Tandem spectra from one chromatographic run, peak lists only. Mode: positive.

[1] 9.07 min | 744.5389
# mass/charge  rel. int.
184.071  100
253.106  34
262.142  35
280.159  56
290.141  50
305.174  49
308.146  180
309.145  39
324.138  33
350.156  30
460.268  51
520.297  52
572.394  62
573.392  34
630.401  37
632.410  132
633.413  56
684.523  123
685.521  54
688.526  29
742.523  137
744.536  999

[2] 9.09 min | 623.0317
# mass/charge  rel. int.
269.938  45
287.948  39
289.943  62
329.957  40
331.953  119
351.961  81
353.956  45
391.974  36
393.970  204
395.966  41
413.976  121
415.973  146
455.987  201
457.983  52
475.994  225
477.989  355
478.989  40
540.006  999
541.009  103
558.016  314
559.018  42
623.033  945

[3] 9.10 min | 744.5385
# mass/charge  rel. int.
216.128  28
244.132  59
262.143  34
272.128  27
281.159  34
290.140  51
305.166  29
306.142  29
308.149  200
309.147  48
326.170  33
460.266  29
520.300  44
572.395  135
573.386  48
632.416  115
633.410  59
682.511  24
684.518  190
685.516  69
742.514  63
744.538  999

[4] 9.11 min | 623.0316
# mass/charge  rel. int.
125.991  36
269.937  41
287.949  44
289.943  74
329.957  38
331.954  94
333.949  37
351.961  78
353.954  40
393.971  195
395.966  43
413.976  130
415.974  130
455.987  202
457.984  61
475.993  223
477.990  379
478.987  43
540.007  930
541.009  102
558.016  285
623.033  999

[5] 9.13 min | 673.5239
# mass/charge  rel. int.
177.088  999
178.093  63
193.119  375
249.147  45
265.178  273
281.208  34
337.234  374
338.238  78
353.266  33
409.296  43
425.320  42
497.378  85
671.554  59

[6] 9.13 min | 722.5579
# mass/charge  rel. int.
174.126  135
189.107  42
216.138  47
218.151  73
234.149  114
244.134  174
245.125  60
248.128  42
251.091  407
262.142  227
263.128  78
272.133  70
273.126  51
280.157  207
281.155  52
288.119  71
290.138  182
308.148  999
309.149  172
326.159  141
551.324  72
663.494  63

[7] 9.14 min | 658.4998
# mass/charge  rel. int.
109.101  17
184.123  17
197.080  16
207.065  15
225.074  34
227.096  31
228.095  15
306.131  30
322.122  37
414.231  16
416.236  16
432.234  97
433.242  43
434.253  122
435.248  20
544.361  154
545.364  37
546.378  247
547.378  74
548.377  26
656.484  372
658.502  999

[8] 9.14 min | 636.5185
# mass/charge  rel. int.
107.046  90
121.065  44
163.112  78
165.127  72
168.101  119
190.121  260
191.136  48
192.138  288
193.087  60
220.098  128
225.079  44
234.110  67
236.128  294
238.107  94
238.146  61
262.107  463
264.125  999
265.123  82
280.118  59
282.133  293
283.137  56
633.440  45

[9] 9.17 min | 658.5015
# mass/charge  rel. int.
117.090  11
168.106  10
209.078  11
224.091  9
225.078  24
227.096  11
264.122  15
322.126  25
343.221  10
377.195  9
416.239  14
434.247  106
435.231  9
435.265  18
542.422  9
544.360  16
545.357  9
546.377  266
547.380  101
548.379  10
656.485  49
658.501  999

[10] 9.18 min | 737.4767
# mass/charge  rel. int.
98.073  10
111.047  9
121.097  10
173.130  24
184.075  22
185.079  18
207.127  9
218.149  9
273.193  10
279.128  10
288.122  10
299.064  9
345.187  9
346.177  14
363.200  10
391.285  34
396.259  10
464.299  9
465.281  9
575.428  118
576.446  12
737.475  999

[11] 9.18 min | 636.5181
# mass/charge  rel. int.
122.099  32
147.121  35
150.089  35
163.112  135
165.128  81
168.102  40
190.121  254
191.130  45
192.138  419
193.141  49
208.136  67
218.121  79
225.073  37
236.129  270
237.125  35
246.113  58
254.142  52
264.122  999
265.129  110
280.115  40
282.134  231
633.443  35

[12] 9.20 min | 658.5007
# mass/charge  rel. int.
95.088  54
199.080  84
233.110  65
259.118  51
288.122  85
432.240  51
434.257  76
495.453  57
544.361  82
545.363  140
546.376  397
547.376  71
548.382  76
656.489  313
658.504  999

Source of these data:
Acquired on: maXis
Run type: blank
Method: positive ESI, C18, maXis qTOF
Data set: BileAcid - AnimalExtracts 88 positive
MassIVE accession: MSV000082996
